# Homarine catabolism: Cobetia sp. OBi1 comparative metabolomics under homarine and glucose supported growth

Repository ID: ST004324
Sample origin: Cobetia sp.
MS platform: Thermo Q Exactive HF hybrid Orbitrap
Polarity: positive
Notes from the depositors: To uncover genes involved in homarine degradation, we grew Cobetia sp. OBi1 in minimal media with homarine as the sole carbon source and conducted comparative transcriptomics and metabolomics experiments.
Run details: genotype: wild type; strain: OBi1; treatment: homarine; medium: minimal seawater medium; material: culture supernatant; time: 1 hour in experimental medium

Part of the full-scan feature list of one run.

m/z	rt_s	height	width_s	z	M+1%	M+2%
224.100	51	3.9e4	30	-	-	-
302.103	51	3.4e4	58	-	-	-
340.349	51	2.8e4	26	-	-	-
243.207	51	2.5e4	60	-	-	-
202.217	51	2.3e4	69	-	-	-
217.089	51	2.0e4	15	-	-	-
265.004	52	2.1e5	85	-	-	-
292.015	52	6.3e4	85	-	-	-
383.114	52	2.8e4	72	-	-	-
157.170	52	2.6e4	35	-	-	-
330.264	52	2.4e4	67	-	-	-
343.174	52	2.3e4	36	-	-	-
165.139	52	2.1e4	15	-	-	-
355.369	52	2.0e4	17	-	-	-
207.018	53	1.7e5	296	-	-	-
166.098	53	5.5e4	93	-	-	-
240.143	53	4.4e4	77	-	-	-
214.984	54	2.7e4	78	-	-	-
313.997	54	2.5e4	38	-	-	-
218.155	54	2.3e4	7	-	-	-
71.061	55	1.7e5	10	-	-	-
89.108	56	1.7e5	13	-	-	-
183.010	56	2.1e4	40	-	-	-
94.046	58	1.6e5	15	-	-	-
499.189	59	8.4e4	75	-	-	-
126.078	59	3.7e4	8	-	-	-
165.068	59	3.5e4	77	-	-	-
106.066	59	3.3e4	17	-	-	-
128.082	59	3.0e4	59	-	-	-
128.144	59	2.7e4	26	-	-	-
236.074	59	2.1e4	24	-	-	-
100.113	60	1.8e5	4	-	-	-
112.062	60	1.8e5	11	-	-	-
127.073	60	5.7e4	90	-	-	-
148.112	60	5.7e4	84	-	-	-
96.056	60	5.0e4	16	-	-	-
120.056	60	4.8e4	6	-	-	-
65.027	60	3.2e4	83	-	-	-
120.081	60	2.2e4	35	-	-	-
147.056	60	2.1e4	38	-	-	-
97.052	60	2.0e4	16	-	-	-
227.957	60	2.0e4	10	-	-	-
302.115	61	7.7e4	87	-	-	-
338.057	61	5.1e4	84	-	-	-
137.071	61	2.6e4	27	-	-	-
272.259	61	2.3e4	12	-	-	-
295.026	61	2.2e4	21	-	-	-
216.096	61	2.2e4	31	-	-	-
71.061	62	1.9e5	11	-	-	-
94.046	62	1.4e5	11	-	-	-
354.052	62	4.3e4	70	-	-	-
86.061	62	1.5e5	14	-	-	-
117.066	62	2.1e4	6	-	-	-
126.077	63	3.2e4	12	-	-	-
493.328	63	2.5e4	82	-	-	-
399.110	63	2.3e4	53	-	-	-
113.046	64	2.0e4	23	-	-	-
353.937	65	4.5e4	78	-	-	-
151.098	65	2.7e4	75	-	-	-
177.114	65	2.4e4	64	-	-	-
71.050	65	2.2e4	18	-	-	-
217.089	65	2.0e4	26	-	-	-
89.108	66	1.9e5	16	-	-	-
194.998	66	4.5e4	86	-	-	-
478.208	66	2.6e4	65	-	-	-
121.102	66	2.1e4	7	-	-	-
263.084	67	4.3e4	68	-	-	-
144.081	67	3.1e4	18	-	-	-
193.134	67	2.3e4	40	-	-	-
310.045	68	2.7e4	78	-	-	-
149.082	69	3.8e4	80	-	-	-
169.134	71	2.5e4	21	-	-	-
127.123	72	2.1e4	38	-	-	-
297.192	72	2.1e4	13	-	-	-
105.045	73	6.7e4	4	-	-	-
472.177	73	3.6e4	40	-	-	-
208.170	73	2.8e4	77	-	-	-
231.077	73	2.3e4	33	-	-	-
336.327	74	5.5e4	90	-	-	-
721.507	74	2.3e4	23	-	-	-
141.074	75	2.3e4	17	-	-	-
102.034	75	2.7e4	40	-	-	-
227.212	75	2.5e4	27	-	-	-
106.087	76	1.4e5	35	-	-	-
105.045	76	7.5e4	13	-	-	-
680.481	76	2.9e4	58	-	-	-
318.301	76	2.4e4	50	-	-	-
196.108	76	2.1e4	11	-	-	-
231.251	76	2.1e4	9	-	-	-
156.102	76	2.0e4	31	-	-	-
223.977	77	4.2e4	84	-	-	-
148.087	77	3.5e4	83	-	-	-
71.061	78	1.9e5	11	-	-	-
313.997	78	2.4e4	24	-	-	-
81.045	79	1.5e5	43	-	-	-
261.076	79	2.5e4	6	-	-	-
216.114	80	4.8e4	86	-	-	-
449.338	80	3.9e4	43	-	-	-
95.025	81	1.5e5	44	-	-	-
262.092	81	6.6e4	79	-	-	-
371.093	81	2.8e4	74	-	-	-
126.092	81	2.0e4	18	-	-	-
275.118	82	6.4e4	15	-	-	-
138.103	82	2.9e4	80	-	-	-
227.945	82	2.0e4	8	-	-	-
241.155	83	6.1e4	90	-	-	-
340.084	83	4.2e4	26	-	-	-
191.111	83	2.3e4	67	-	-	-
106.053	86	6.6e4	117	-	-	-
199.049	86	5.1e4	97	-	-	-
105.075	86	4.6e4	78	-	-	-
628.196	86	3.6e4	6	-	-	-
554.177	86	3.6e4	5	-	-	-
702.214	86	2.2e4	5	-	-	-
412.122	87	1.1e5	9	-	-	-
368.099	87	5.9e4	43	-	-	-
126.078	87	2.5e4	22	-	-	-
440.153	88	1.4e5	8	-	-	-
251.992	88	4.4e4	74	-	-	-
370.111	88	3.2e4	6	-	-	-
195.123	88	2.8e4	73	-	-	-
124.076	88	2.1e4	30	-	-	-
416.190	89	9.1e4	9	-	-	-
466.079	89	9.0e4	9	1	39	-
409.111	89	4.0e4	7	-	-	-
332.132	89	3.5e4	5	-	-	-
393.116	89	3.0e4	6	-	-	-
405.116	89	2.6e4	5	-	-	-
359.150	89	2.0e4	8	-	-	-
384.163	90	4.0e4	10	-	-	-
368.151	90	3.9e4	5	-	-	-
327.009	91	6.3e4	11	-	-	-
354.171	91	5.9e4	11	-	-	-
161.096	91	4.9e4	89	-	-	-
326.085	92	1.4e5	13	-	-	-
372.181	92	5.4e4	8	-	-	-
294.134	92	4.5e4	4	-	-	-
350.082	92	4.4e4	7	-	-	-
311.186	92	4.1e4	6	-	-	-
316.101	92	3.9e4	4	-	-	-
141.030	93	8.6e4	5	-	-	-
329.006	93	7.3e4	12	-	-	-
341.218	93	7.0e4	7	-	-	-
172.116	93	6.4e4	90	-	-	-
376.212	93	5.8e4	10	-	-	-
362.144	93	4.4e4	7	-	-	-
313.077	93	4.2e4	7	-	-	-
331.100	93	1.8e5	12	-	-	-
300.217	93	1.5e5	10	-	-	-
253.123	93	1.4e5	11	-	-	-
334.202	93	1.2e5	17	-	-	-
283.166	93	1.2e5	8	-	-	-
388.158	93	1.2e5	8	-	-	-
297.112	93	1.2e5	10	-	-	-
413.052	93	7.7e4	8	-	-	-
288.290	93	7.3e4	13	-	-	-
283.097	93	7.1e4	10	-	-	-
386.196	93	7.0e4	4	-	-	-
364.176	93	6.6e4	10	-	-	-
119.086	93	6.2e4	8	-	-	-
356.222	93	5.4e4	7	-	-	-
374.197	93	5.4e4	5	-	-	-
362.160	93	4.1e4	7	-	-	-
279.102	94	1.4e5	10	-	-	-
281.117	94	1.2e5	16	-	-	-
255.160	94	9.9e4	11	-	-	-
348.217	94	9.4e4	19	-	-	-
358.165	94	9.4e4	11	-	-	-
350.143	94	8.7e4	7	-	-	-
289.144	94	7.2e4	14	-	-	-
370.202	94	6.9e4	6	-	-	-
390.191	94	6.1e4	12	-	-	-
380.207	94	5.9e4	7	-	-	-
356.207	94	5.3e4	10	-	-	-
306.243	94	5.1e4	8	-	-	-
364.249	94	4.9e4	6	-	-	-
312.181	94	4.8e4	6	-	-	-
310.144	95	6.2e4	6	-	-	-
356.244	95	5.7e4	17	-	-	-
450.194	95	5.4e4	70	-	-	-
392.207	95	4.8e4	16	-	-	-
246.243	95	4.0e4	8	-	-	-
272.186	96	1.4e5	16	-	-	-
538.168	96	1.1e5	6	-	-	-
346.202	96	1.1e5	15	-	-	-
336.254	96	1.0e5	16	-	-	-
322.165	96	1.0e5	19	-	-	-
313.155	96	1.0e5	8	-	-	-
277.084	96	9.6e4	7	-	-	-
350.233	96	9.4e4	16	-	-	-
209.013	96	8.6e4	292	-	-	-
105.045	96	7.6e4	66	-	-	-
388.212	96	7.4e4	13	-	-	-
608.103	96	7.3e4	4	-	-	-
279.124	96	6.3e4	64	-	-	-
370.223	96	6.0e4	14	-	-	-
322.111	96	6.0e4	6	-	-	-
376.158	96	5.6e4	8	-	-	-
319.155	96	5.2e4	8	-	-	-
346.166	96	4.9e4	11	-	-	-
292.228	97	2.1e5	13	1	22	-
293.196	97	1.5e5	11	-	-	-
332.186	97	1.3e5	20	-	-	-
304.191	97	1.2e5	16	-	-	-
338.197	97	1.2e5	18	-	-	-
98.985	97	1.2e5	12	-	-	-
327.207	97	1.1e5	13	-	-	-
236.107	97	1.0e5	7	-	-	-
275.128	97	9.1e4	12	-	-	-
324.239	97	8.8e4	7	-	-	-
218.097	97	8.6e4	5	-	-	-
320.150	97	8.4e4	16	-	-	-
310.222	97	8.3e4	10	-	-	-
235.154	97	7.8e4	7	-	-	-
318.114	97	6.8e4	13	-	-	-
287.128	97	6.6e4	7	-	-	-
241.144	97	6.5e4	9	-	-	-
271.133	97	6.4e4	15	-	-	-
305.139	97	5.9e4	11	-	-	-
366.192	97	5.5e4	13	-	-	-
278.085	97	5.5e4	6	-	-	-
360.218	97	5.0e4	15	-	-	-
320.186	98	2.0e5	16	-	-	-
330.228	98	1.7e5	9	-	-	-
247.165	98	1.7e5	10	-	-	-
360.181	98	1.4e5	60	-	-	-
338.233	98	1.3e5	17	-	-	-
183.078	98	1.2e5	9	-	-	-
324.181	98	1.1e5	23	-	-	-
360.239	98	1.1e5	10	-	-	-
235.133	98	9.9e4	14	-	-	-
326.175	98	9.7e4	17	-	-	-
195.138	98	9.4e4	18	-	-	-
286.202	98	9.3e4	16	-	-	-
366.228	98	8.4e4	15	-	-	-
301.417	98	8.4e4	5	-	-	-
298.731	98	7.6e4	6	3	88	-
368.207	98	7.5e4	12	-	-	-
267.159	98	7.4e4	10	-	-	-
330.170	98	7.3e4	27	-	-	-
334.238	98	6.7e4	6	-	-	-
354.191	98	6.5e4	15	-	-	-
340.156	98	6.5e4	9	-	-	-
317.139	98	6.0e4	11	-	-	-
314.233	98	5.6e4	8	-	-	-
332.207	98	5.2e4	6	-	-	-
378.228	98	5.1e4	11	-	-	-
356.186	98	4.7e4	13	-	-	-
336.217	99	1.6e5	16	-	-	-
276.160	99	1.6e5	21	-	-	-
205.086	99	1.5e5	7	-	-	-
286.180	99	1.4e5	13	-	-	-
304.155	99	1.4e5	15	-	-	-
388.270	99	1.3e5	11	-	-	-
336.181	99	1.2e5	18	-	-	-
348.127	99	1.1e5	10	-	-	-
354.228	99	9.5e4	19	-	-	-
254.175	99	9.2e4	26	-	-	-
328.212	99	8.9e4	13	-	-	-
364.212	99	8.7e4	15	-	-	-
274.181	99	8.6e4	29	-	-	-
249.149	99	7.7e4	15	-	-	-
302.139	99	7.7e4	27	-	-	-
330.207	99	7.5e4	16	-	-	-
368.243	99	6.7e4	16	-	-	-
382.223	99	6.6e4	10	-	-	-
239.164	99	6.4e4	13	-	-	-
221.154	99	6.4e4	12	-	-	-
272.143	99	5.6e4	9	-	-	-
296.129	99	5.4e4	7	-	-	-
285.046	99	4.9e4	5	-	-	-
326.254	100	2.1e5	10	-	-	-
278.175	100	2.0e5	17	-	-	-
264.196	100	1.9e5	15	-	-	-
306.170	100	1.8e5	17	-	-	-
249.113	100	1.7e5	9	-	-	-
284.187	100	1.6e5	12	-	-	-
310.202	100	1.5e5	26	-	-	-
247.133	100	1.4e5	14	-	-	-
260.165	100	1.3e5	14	-	-	-
348.181	100	1.1e5	14	-	-	-
266.139	100	1.1e5	23	-	-	-
217.108	100	1.1e5	9	-	-	-
318.207	100	1.0e5	24	-	-	-
326.233	100	1.0e5	22	-	-	-
245.117	100	1.0e5	16	-	-	-
288.217	100	1.0e5	7	-	-	-
334.165	100	9.5e4	19	-	-	-
225.149	100	9.3e4	10	-	-	-
284.223	100	8.9e4	10	-	-	-
362.197	100	8.9e4	17	-	-	-
259.133	100	8.8e4	16	-	-	-
316.191	100	8.7e4	18	-	-	-
278.139	100	8.7e4	27	-	-	-
352.249	100	8.6e4	16	-	-	-
340.249	100	8.5e4	17	-	-	-
300.181	100	8.0e4	23	-	-	-
202.144	100	7.8e4	8	-	-	-
101.060	100	7.8e4	14	-	-	-
312.160	100	7.7e4	12	-	-	-
267.102	100	7.4e4	16	-	-	-
266.197	100	7.0e4	6	-	-	-
323.205	100	6.6e4	20	-	-	-
256.135	100	6.5e4	7	-	-	-
332.150	100	6.3e4	14	-	-	-
229.123	100	6.3e4	9	-	-	-
276.123	100	6.2e4	23	-	-	-
342.228	100	6.2e4	14	-	-	-
274.165	100	5.9e4	6	-	-	-
277.144	100	5.8e4	15	-	-	-
115.076	100	5.7e4	14	-	-	-
260.201	100	5.4e4	12	-	-	-
64.017	100	5.1e4	82	-	-	-
332.222	100	4.5e4	8	-	-	-
306.207	101	1.9e5	19	-	-	-
273.127	101	1.7e5	7	-	-	-
324.217	101	1.7e5	21	-	-	-
318.171	101	1.5e5	16	-	-	-
308.135	101	1.5e5	7	-	-	-
290.212	101	1.5e5	16	-	-	-
290.175	101	1.4e5	18	-	-	-
217.123	101	1.3e5	10	-	-	-
320.223	101	1.2e5	17	-	-	-
282.171	101	1.2e5	21	-	-	-
340.212	101	1.2e5	23	-	-	-
324.254	101	1.2e5	13	-	-	-
302.175	101	1.1e5	17	-	-	-
296.186	101	1.0e5	24	-	-	-
350.197	101	1.0e5	18	-	-	-
258.170	101	1.0e5	22	-	-	-
249.170	101	1.0e5	6	-	-	-
352.213	101	1.0e5	20	-	-	-
224.186	101	9.9e4	6	-	-	-
242.176	101	9.4e4	20	-	-	-
312.217	101	9.4e4	22	-	-	-
245.096	101	9.2e4	7	-	-	-
221.118	101	8.9e4	17	-	-	-
288.160	101	8.9e4	23	-	-	-
326.197	101	8.5e4	29	-	-	-
308.149	101	8.2e4	25	-	-	-
310.165	101	8.2e4	29	-	-	-
288.181	101	8.1e4	16	-	-	-
282.113	101	8.0e4	13	-	-	-
263.128	101	7.6e4	14	-	-	-
323.241	101	7.4e4	10	-	-	-
260.128	101	7.4e4	34	-	-	-
273.113	101	7.2e4	15	-	-	-
286.144	101	7.2e4	20	-	-	-
237.149	101	7.1e4	16	-	-	-
298.202	101	7.0e4	23	-	-	-
192.139	101	6.9e4	24	-	-	-
261.113	101	6.9e4	20	-	-	-
234.186	101	6.7e4	42	-	-	-
360.202	101	6.3e4	5	-	-	-
107.061	101	6.1e4	17	-	-	-
352.176	101	6.1e4	14	-	-	-
314.196	101	6.0e4	12	-	-	-
306.115	101	6.0e4	16	-	-	-
282.192	101	5.0e4	6	-	-	-
247.154	101	4.8e4	5	-	-	-
300.196	101	4.5e4	7	-	-	-
295.211	102	1.9e5	10	-	-	-
280.155	102	1.7e5	21	-	-	-
246.186	102	1.4e5	12	-	-	-
344.186	102	1.4e5	27	-	-	-
224.201	102	1.3e5	14	-	-	-
296.244	102	1.2e5	7	-	-	-
250.180	102	1.2e5	20	-	-	-
105.034	102	1.1e5	14	-	-	-
358.202	102	1.0e5	27	-	-	-
242.212	102	1.0e5	18	-	-	-
227.128	102	8.9e4	17	-	-	-
288.196	102	8.6e4	29	-	-	-
223.112	102	8.6e4	6	-	-	-
220.170	102	8.5e4	29	-	-	-
193.123	102	8.4e4	18	-	-	-
207.102	102	8.4e4	23	-	-	-
209.154	102	8.3e4	17	-	-	-
181.123	102	7.2e4	19	-	-	-
266.212	102	6.5e4	20	-	-	-
279.142	102	6.5e4	13	-	-	-
191.107	102	6.2e4	15	-	-	-
219.138	102	6.0e4	7	-	-	-
253.144	102	5.8e4	12	-	-	-
258.186	102	5.6e4	8	-	-	-
342.191	102	5.4e4	14	-	-	-
330.080	102	5.3e4	8	-	-	-
268.212	103	1.3e5	8	-	-	-
144.139	103	9.4e4	25	-	-	-
281.158	103	7.8e4	18	-	-	-
107.071	103	7.6e4	14	-	-	-
206.154	103	6.6e4	9	-	-	-
244.134	103	6.3e4	16	-	-	-
244.191	103	6.3e4	36	-	-	-
97.040	103	5.9e4	14	-	-	-
209.118	103	5.8e4	14	-	-	-
69.046	103	5.4e4	31	-	-	-
96.056	103	5.3e4	6	-	-	-
273.254	103	5.2e4	8	-	-	-
274.202	104	1.9e5	9	-	-	-
